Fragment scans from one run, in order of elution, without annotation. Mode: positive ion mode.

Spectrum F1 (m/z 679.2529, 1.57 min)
peak_mz,Abundance
182.970,41
250.061,43
257.050,41
274.044,51
299.904,47
327.947,41
333.090,45
337.102,601
337.199,47
338.107,201
349.076,47
365.045,45
365.134,1000
366.135,410
367.140,83
381.247,43
383.087,28
384.099,43
413.129,49
439.305,43
449.055,49
482.012,45
482.090,47
512.029,47
538.505,41
557.028,41
565.218,41
576.080,45
604.084,47
604.490,45
637.347,47

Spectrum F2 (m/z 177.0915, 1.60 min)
peak_mz,Abundance
91.046,66
97.063,111
105.032,332
106.037,58
113.098,66
115.055,61
118.047,69
119.014,50
123.042,125
123.080,53
132.002,53
137.056,53
141.089,363
141.955,64
143.099,53
154.989,69
156.056,53
158.004,53
159.101,164
159.962,61
161.095,66
168.036,69
175.154,58
177.089,1000

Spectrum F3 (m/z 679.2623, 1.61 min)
peak_mz,Abundance
204.969,43
215.017,45
284.990,45
328.023,56
337.104,476
338.108,165
339.110,39
340.112,52
365.135,1000
365.182,80
365.270,48
366.136,247
366.224,52
367.136,108
383.092,35
384.094,41
388.976,43
399.131,41
436.102,43
469.329,43
476.129,48
482.986,45
511.170,50
538.173,54
551.571,45
575.603,45
652.041,37

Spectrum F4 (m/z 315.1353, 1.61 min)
peak_mz,Abundance
105.033,267
106.037,33
109.066,29
123.041,37
125.058,34
125.886,31
141.091,36
142.094,27
144.080,39
149.058,1000
150.061,74
151.045,36
152.039,27
155.108,27
158.084,36
159.088,27
171.009,29
175.070,34
177.089,261
177.141,27
178.095,83
183.102,36
194.018,31
207.098,39
231.087,33
273.923,34
313.159,94
313.228,30

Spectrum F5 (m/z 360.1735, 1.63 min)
peak_mz,Abundance
105.033,411
106.037,78
123.043,40
125.021,71
126.022,40
140.045,117
151.037,35
155.066,35
163.074,1000
164.077,151
177.089,60
182.079,40
199.058,62
218.042,40
226.086,36
232.078,33
233.153,36
235.054,36
243.034,35
245.065,36
254.110,36
264.237,51
271.074,46
275.079,40
297.159,47
301.060,29
311.187,46
315.894,42
321.099,42
322.112,57
324.253,36

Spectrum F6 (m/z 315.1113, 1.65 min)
peak_mz,Abundance
99.044,35
105.032,245
106.035,97
123.042,31
125.093,43
145.101,36
149.059,1000
149.133,42
150.062,113
160.045,36
163.069,43
171.053,43
177.089,540
178.088,66
188.015,40
190.076,36
209.065,33
215.983,35
219.065,36
220.090,42
235.079,38
249.049,33
274.004,33
281.113,40
297.173,35
313.089,35
313.160,142

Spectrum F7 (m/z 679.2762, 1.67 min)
peak_mz,Abundance
102.060,46
105.032,97
139.093,46
192.104,48
256.987,53
261.214,51
285.117,56
308.060,58
320.910,48
321.107,39
337.104,821
338.105,286
365.134,1000
366.135,308
367.135,70
368.132,51
383.096,85
385.287,48
444.102,51
455.075,53
501.569,53
624.185,51
640.131,46

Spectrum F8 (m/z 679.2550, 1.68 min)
peak_mz,Abundance
149.055,80
204.059,47
217.077,56
227.019,47
229.041,47
250.920,52
268.038,52
279.023,45
310.115,54
320.053,45
337.102,515
338.106,271
339.114,64
365.135,1000
366.138,325
367.139,56
369.152,47
370.972,47
373.154,45
383.098,52
384.103,45
407.375,78
427.110,47
465.109,49
487.914,49
501.582,61
511.044,47
511.651,45
513.066,42
516.171,47
525.117,66
525.176,47
539.252,45
544.208,56
621.346,40

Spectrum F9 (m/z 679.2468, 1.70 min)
peak_mz,Abundance
105.028,26
106.037,25
115.085,25
120.075,21
149.057,23
172.985,23
191.950,21
236.951,32
253.018,24
297.080,23
312.964,24
321.227,25
337.103,552
338.106,113
338.197,23
339.101,23
341.995,21
365.134,1000
366.136,211
367.153,28
384.086,32
392.064,21
405.075,26
420.994,25
431.052,23
435.032,23
440.137,24
441.307,23
443.105,32
445.976,21
459.015,25
474.100,21
485.125,21
531.093,27
635.391,21
675.568,23

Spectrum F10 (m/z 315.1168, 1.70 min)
peak_mz,Abundance
99.042,40
100.036,39
105.032,317
137.858,36
149.020,31
149.058,1000
150.064,173
157.075,34
158.046,36
161.995,30
163.067,31
177.049,33
177.089,207
178.092,92
206.092,34
215.134,33
236.083,44
236.936,30
244.039,37
247.039,34
256.051,31
256.076,34
264.146,39
295.052,33
295.195,30
313.160,81

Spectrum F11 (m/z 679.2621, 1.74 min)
peak_mz,Abundance
91.054,50
151.037,46
175.987,48
191.047,44
196.937,44
197.009,42
300.993,50
307.973,40
308.000,44
337.102,373
337.189,32
338.108,190
340.101,48
351.077,48
360.097,54
365.083,42
365.134,1000
366.135,292
367.139,75
375.674,42
458.785,48
498.097,46
521.270,44
527.178,48
533.210,50
548.749,54
558.098,48
572.711,56

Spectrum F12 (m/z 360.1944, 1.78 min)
peak_mz,Abundance
105.032,359
106.037,34
135.043,44
145.072,40
163.074,1000
164.076,138
171.961,45
177.087,62
201.113,32
210.061,39
213.054,50
221.156,35
224.007,35
229.031,34
232.070,39
267.127,40
268.054,44
282.073,32
286.115,44
291.086,40
301.118,35
321.108,27
322.108,35
332.111,32
339.111,32
355.198,37

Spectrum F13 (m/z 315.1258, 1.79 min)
peak_mz,Abundance
105.031,299
106.036,42
123.042,47
129.106,22
132.967,24
135.080,21
146.975,25
149.058,1000
150.060,77
151.068,22
152.068,20
175.091,26
177.090,486
177.157,26
178.095,104
180.088,25
197.132,45
204.070,25
204.966,22
216.121,47
217.086,21
220.137,22
241.076,28
247.078,25
251.115,24
254.123,22
256.261,25
269.038,21
270.165,25
272.008,22
281.139,42
292.062,35
295.205,25
296.186,26
311.170,22
313.160,198

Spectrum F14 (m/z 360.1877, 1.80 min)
peak_mz,Abundance
105.032,325
106.037,35
116.070,31
130.122,28
137.058,27
142.999,31
163.074,1000
163.135,30
164.076,177
165.084,38
177.087,50
178.087,30
183.105,34
185.071,37
205.086,30
218.080,31
225.097,30
231.136,28
239.070,28
239.095,28
247.080,28
252.004,33
269.038,33
274.206,31
282.080,37
299.264,33
321.105,47
322.107,34
333.145,33
341.224,25
341.271,31
343.151,95
344.151,27
345.124,33
358.206,30

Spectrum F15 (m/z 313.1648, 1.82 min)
peak_mz,Abundance
98.961,56
99.081,48
105.032,348
106.034,131
116.995,53
117.053,48
121.101,56
146.070,48
147.079,58
149.058,1000
150.063,210
161.098,53
163.092,56
177.089,265
179.081,63
197.121,51
206.092,56
217.069,56
233.126,56
237.012,51
241.097,61
243.046,51
250.020,51
253.180,68
293.047,63
295.110,38
297.996,58
311.147,78
311.180,58
313.161,318

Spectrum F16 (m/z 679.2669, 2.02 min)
peak_mz,Abundance
145.027,30
163.072,27
177.973,30
178.996,30
193.020,27
198.052,37
201.029,34
220.067,28
224.060,34
270.037,30
281.086,27
317.114,28
321.095,28
327.155,28
331.796,26
337.103,566
338.104,122
353.017,26
364.108,26
365.134,1000
366.079,27
366.137,187
367.141,49
367.240,46
379.073,27
382.180,28
395.220,35
405.131,27
427.920,26
441.136,31
553.491,37
580.545,34
585.475,34
597.146,27
640.131,34
669.685,26

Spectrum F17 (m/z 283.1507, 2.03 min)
peak_mz,Abundance
91.052,42
103.075,49
105.032,44
108.086,44
113.057,42
123.054,49
131.106,44
133.100,42
137.058,42
147.013,51
147.080,42
149.053,42
153.124,72
159.140,49
160.994,44
162.058,57
163.071,46
169.057,46
171.101,82
175.074,44
187.113,55
193.081,55
199.004,46
217.040,59
219.200,49
221.982,44
225.157,44
239.060,63
247.236,49
250.139,51
262.076,51
265.075,46
265.139,188
265.259,55
281.141,61
283.151,1000

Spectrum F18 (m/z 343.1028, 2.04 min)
peak_mz,Abundance
91.048,36
105.032,447
106.036,100
107.036,40
123.042,45
127.036,44
131.044,36
141.061,44
152.132,49
155.071,60
162.981,38
163.075,1000
164.078,156
165.048,38
171.099,74
181.047,161
183.104,36
191.075,45
193.047,203
197.124,44
199.182,40
209.995,44
217.036,44
223.154,47
229.103,36
253.164,38
256.137,54
269.071,36
274.064,38
275.021,36
281.093,38
286.175,47
304.067,36
310.168,40
311.219,38
341.277,56

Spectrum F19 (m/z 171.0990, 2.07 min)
peak_mz,Abundance
94.034,9
104.938,12
107.083,9
109.027,15
109.063,15
110.035,7
111.004,16
111.038,11
112.045,10
117.059,10
125.059,36
126.030,30
127.031,8
128.082,9
135.023,15
136.078,11
137.035,12
139.037,11
141.053,135
142.056,20
145.048,10
146.975,13
150.037,10
151.036,30
153.092,18
154.029,10
159.085,8
168.989,11
169.048,113
171.098,1000

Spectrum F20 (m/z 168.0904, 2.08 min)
peak_mz,Abundance
93.070,52
95.049,52
96.057,45
97.065,58
104.016,58
107.050,45
108.955,50
109.026,73
109.063,121
109.111,47
111.005,252
112.010,86
112.045,47
115.009,50
117.090,123
118.091,52
121.049,56
121.066,54
123.042,47
123.081,119
124.013,106
125.059,151
126.030,226
128.041,52
131.012,47
131.106,153
139.042,56
139.072,99
140.987,54
141.053,213
143.053,52
149.116,1000
150.119,119
151.076,56
166.051,75
168.089,931

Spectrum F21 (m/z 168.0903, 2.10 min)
peak_mz,Abundance
94.036,44
95.085,51
108.022,61
109.066,40
110.034,46
111.009,105
111.981,44
112.011,107
112.044,154
117.089,160
118.090,53
120.082,48
121.051,48
123.045,75
125.059,48
126.031,79
126.060,149
126.971,40
131.085,40
131.105,297
133.025,48
137.035,55
139.074,109
141.053,137
142.021,48
142.046,55
146.039,49
148.069,55
149.087,49
149.115,1000
151.023,42
159.068,51
161.046,59
161.067,48
165.823,46
168.089,871

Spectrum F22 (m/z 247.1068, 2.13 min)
peak_mz,Abundance
91.054,89
106.037,97
107.063,120
112.044,109
114.059,109
115.053,89
134.061,132
144.063,155
148.049,89
160.080,89
163.082,120
168.086,283
169.095,89
170.090,112
171.083,143
180.051,120
183.092,85
187.083,453
193.125,143
201.040,85
201.101,85
203.035,178
209.150,112
211.135,101
217.045,105
221.044,236
222.062,101
228.109,109
229.217,109
229.883,89
230.105,520
231.107,132
244.064,89
245.147,101
245.182,128
247.105,1000

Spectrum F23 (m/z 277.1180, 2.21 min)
peak_mz,Abundance
99.046,66
105.034,120
111.080,54
132.068,52
137.056,57
145.071,50
145.118,59
160.057,85
161.130,57
173.067,59
174.074,73
175.112,64
187.087,50
188.091,52
189.060,52
195.103,54
199.081,87
202.073,217
203.143,50
210.124,50
211.048,50
216.087,106
217.093,92
219.062,57
221.068,59
227.079,57
233.071,50
239.037,54
240.132,54
245.086,90
249.084,57
252.143,59
260.114,502
261.113,208
275.089,54
277.117,1000

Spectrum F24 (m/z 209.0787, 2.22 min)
peak_mz,Abundance
99.045,32
100.111,34
105.033,59
105.071,31
106.039,32
109.063,54
111.038,31
117.029,32
118.943,32
121.024,31
126.101,31
129.092,31
131.083,31
136.057,32
145.025,34
149.059,114
150.057,50
162.033,34
165.102,44
166.084,37
167.103,32
169.120,78
177.047,57
177.957,37
178.060,60
181.080,34
182.057,38
187.072,38
187.971,35
190.117,35
191.105,34
193.053,32
193.121,40
194.055,72
207.061,70
209.077,1000

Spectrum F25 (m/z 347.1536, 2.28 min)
peak_mz,Abundance
105.030,262
115.051,346
119.079,215
123.849,234
125.057,355
133.084,402
139.037,224
152.959,215
163.076,252
164.077,402
165.082,215
178.082,243
178.124,262
185.079,710
186.094,252
187.104,645
188.115,224
199.074,215
205.057,243
208.083,299
211.073,1000
215.098,365
217.095,234
233.092,299
253.080,439
254.085,327
275.104,243
278.074,224
285.110,234
293.113,421
299.209,280
304.695,243
311.126,308
312.130,318
323.991,224
327.204,308

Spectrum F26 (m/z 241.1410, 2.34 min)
peak_mz,Abundance
99.044,54
108.094,73
109.061,54
116.061,56
123.080,51
126.054,68
127.075,63
130.065,61
132.102,124
139.079,73
141.060,63
144.049,54
149.095,51
155.074,73
159.118,51
163.074,83
163.145,54
179.099,58
181.098,63
189.123,56
191.105,51
193.064,61
197.127,238
198.049,58
205.081,58
205.125,107
211.076,63
214.097,61
219.112,61
222.080,54
223.136,144
227.088,68
239.036,58
239.089,134
239.122,54
241.140,1000

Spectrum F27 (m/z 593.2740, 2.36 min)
peak_mz,Abundance
103.053,75
114.052,78
184.061,69
202.087,95
208.011,85
230.118,72
233.080,82
238.152,72
251.124,1000
252.126,147
253.129,177
267.128,98
279.122,82
281.135,193
283.147,203
293.105,72
295.055,75
337.102,137
351.152,157
362.932,95
364.162,82
365.134,304
366.133,190
380.173,78
386.127,72
407.194,78
427.184,75
443.256,72
483.029,105
520.158,82
524.561,82
555.026,75
557.516,82
574.537,85
589.924,108
591.601,72

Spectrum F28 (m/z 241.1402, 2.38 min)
peak_mz,Abundance
95.047,81
105.034,242
111.081,88
115.048,81
123.078,81
127.076,88
137.154,109
145.062,84
150.062,109
153.054,88
153.089,95
159.068,98
163.073,147
166.051,77
167.015,77
177.083,74
179.059,77
179.105,77
182.135,77
183.100,74
187.119,77
193.097,102
197.117,119
199.066,88
200.063,91
202.019,81
202.064,88
205.121,84
207.096,105
207.138,228
209.117,109
217.076,140
221.159,81
223.091,98
239.131,91
241.139,1000

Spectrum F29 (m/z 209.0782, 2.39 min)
peak_mz,Abundance
95.083,27
105.070,39
107.044,23
108.084,21
109.065,49
113.057,24
116.956,22
119.085,40
121.102,28
123.079,77
123.118,24
125.056,34
137.097,24
147.081,42
147.113,29
149.059,66
149.093,110
150.102,26
153.052,89
154.095,23
158.004,25
161.135,40
166.126,26
172.118,25
173.093,46
175.105,39
177.055,22
187.053,34
189.128,48
192.040,25
193.082,29
198.060,23
198.080,27
207.100,67
207.135,109
209.078,1000

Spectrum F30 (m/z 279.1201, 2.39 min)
peak_mz,Abundance
100.972,178
103.052,184
107.042,138
111.082,164
120.079,540
121.081,237
132.100,257
135.108,151
147.115,184
148.086,145
149.023,138
157.103,171
160.105,145
161.096,151
197.015,132
199.094,164
206.072,171
216.129,132
221.085,145
221.115,145
224.135,145
233.059,230
233.159,132
234.071,145
234.116,151
235.170,151
243.056,145
243.122,322
244.124,138
247.145,178
261.101,171
261.147,171
263.070,184
268.058,151
273.077,224
279.117,1000

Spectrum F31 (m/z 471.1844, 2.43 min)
peak_mz,Abundance
105.030,79
119.049,72
136.076,105
145.046,82
152.028,79
155.108,111
159.105,75
171.096,82
174.001,79
177.059,111
183.134,72
186.062,72
192.076,85
215.064,75
215.137,371
223.029,75
224.167,85
243.161,79
283.046,75
283.155,184
287.077,82
297.077,82
321.188,72
355.232,75
358.052,72
369.125,79
371.041,82
388.122,89
398.174,85
402.841,79
418.664,105
451.134,75
453.159,89
468.192,75
469.162,105
471.178,1000

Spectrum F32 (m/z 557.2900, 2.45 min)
peak_mz,Abundance
109.068,60
109.097,55
129.074,62
129.100,83
155.104,171
157.100,60
175.075,60
185.986,60
187.040,55
195.014,64
205.088,64
215.138,1000
216.140,129
220.096,55
241.039,55
251.099,57
254.038,55
261.110,86
265.104,62
265.143,133
283.150,136
298.150,57
304.095,69
313.160,88
347.148,145
365.133,86
366.140,55
385.264,60
411.192,57
446.905,57
456.203,57
474.581,67
536.495,55
550.956,60
555.200,62
557.295,174

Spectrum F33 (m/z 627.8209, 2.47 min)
peak_mz,Abundance
105.064,66
110.071,108
155.064,69
185.131,66
229.073,69
244.120,69
253.091,89
265.140,155
281.132,111
282.007,72
283.149,917
284.150,72
285.162,78
313.157,125
322.251,69
325.165,66
353.211,100
365.134,429
366.138,83
369.180,94
379.212,66
381.116,66
409.090,72
412.213,89
445.198,100
447.238,177
449.936,72
463.216,83
468.191,89
476.276,72
477.261,86
480.224,86
518.621,75
518.939,78
625.281,83
627.816,1000

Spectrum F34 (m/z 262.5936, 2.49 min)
peak_mz,Abundance
94.024,355
101.060,419
112.991,371
119.085,516
133.066,403
135.118,403
141.089,371
147.080,371
149.095,419
159.077,710
170.121,1000
172.084,436
175.071,387
179.107,436
182.129,468
184.053,387
189.123,613
193.056,436
196.099,403
206.072,403
207.135,564
209.153,371
211.076,387
215.057,403
217.117,403
219.097,403
225.149,387
234.098,387
235.103,468
242.173,387
243.121,564
244.120,500
244.153,1000
247.129,629
248.096,468
251.084,742

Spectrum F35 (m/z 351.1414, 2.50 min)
peak_mz,Abundance
98.973,37
107.048,24
109.063,37
121.103,25
123.083,25
136.076,29
140.035,28
147.074,26
150.054,25
151.095,41
163.082,26
165.056,24
166.005,28
167.113,29
193.061,34
197.079,24
209.117,32
217.033,32
227.106,31
241.085,24
242.083,25
243.046,25
244.098,25
245.080,28
253.031,26
258.113,26
265.107,25
270.096,28
273.137,24
306.109,26
315.092,25
332.162,26
334.121,26
344.116,25
349.157,38
351.140,1000

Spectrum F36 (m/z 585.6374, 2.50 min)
peak_mz,Abundance
106.048,111
110.067,162
126.054,90
129.099,167
181.047,82
199.072,125
203.065,149
215.107,96
221.073,82
252.133,77
255.126,111
267.074,77
283.147,151
284.153,85
297.121,85
300.331,80
323.148,122
324.156,72
325.160,135
339.141,96
365.136,117
366.137,125
413.250,101
421.230,74
446.753,106
458.234,103
468.248,72
480.218,80
532.308,82
535.795,77
539.820,72
567.281,74
568.991,98
579.289,106
583.322,101
585.634,1000

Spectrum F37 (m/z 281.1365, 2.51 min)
peak_mz,Abundance
95.085,88
96.092,95
98.973,92
99.042,67
105.032,92
107.046,71
125.058,71
129.090,92
141.034,88
144.090,78
159.081,106
159.115,67
161.098,74
165.089,74
177.088,81
182.084,74
183.097,67
184.055,92
193.064,74
197.040,78
199.123,67
199.144,67
203.052,74
204.062,74
210.078,74
211.134,67
214.140,74
225.107,170
245.127,99
246.152,78
262.150,124
263.168,74
265.142,283
266.142,99
279.118,279
281.134,1000

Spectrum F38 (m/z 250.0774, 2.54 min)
peak_mz,Abundance
98.974,174
107.049,379
107.083,167
109.065,205
161.098,159
171.115,174
172.131,197
177.075,167
179.081,182
184.053,189
185.032,205
185.128,182
187.070,174
191.104,167
193.059,326
193.092,159
195.102,174
205.103,182
206.106,167
207.014,159
213.161,212
217.054,159
217.143,174
218.112,197
221.054,189
227.148,159
233.078,159
234.068,159
235.090,189
235.147,167
237.116,159
238.923,205
240.117,167
242.092,182
243.035,182
250.078,1000

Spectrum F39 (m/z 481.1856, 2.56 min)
peak_mz,Abundance
107.044,87
122.034,170
133.045,80
137.059,1000
138.056,115
146.096,80
148.066,87
149.070,83
151.036,112
151.072,106
161.056,221
166.072,93
179.068,115
194.072,298
195.074,144
203.070,109
210.063,103
211.075,115
212.078,83
222.066,138
265.084,141
271.094,112
279.173,103
281.133,141
282.084,99
285.107,147
297.113,317
298.051,90
310.115,83
315.121,936
316.129,192
321.113,99
327.118,96
337.099,106
421.161,103
433.158,87

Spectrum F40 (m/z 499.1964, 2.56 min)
peak_mz,Abundance
122.035,231
129.065,83
137.058,780
138.063,141
141.051,87
153.065,173
165.072,152
181.062,116
182.074,83
183.079,101
204.124,83
209.060,94
226.100,116
228.075,90
240.085,83
241.082,130
251.090,119
260.155,123
270.122,90
271.031,83
271.095,1000
272.093,263
273.110,209
283.153,97
291.107,101
294.137,87
296.145,90
311.152,97
327.083,94
345.142,97
399.147,94
407.676,87
409.167,87
421.162,90
422.754,94
456.112,123

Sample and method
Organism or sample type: Homo sapiens
Acquired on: maXis
Study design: Skin swabs from two human subjects were collected over a grid of body sites and time points to map molecules across the skin surface. Beauty products, chemical standards, cosmetic ingredients, human cells and microbe extracts were run as references for molecular networking.
Sample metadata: material: skin swab
Data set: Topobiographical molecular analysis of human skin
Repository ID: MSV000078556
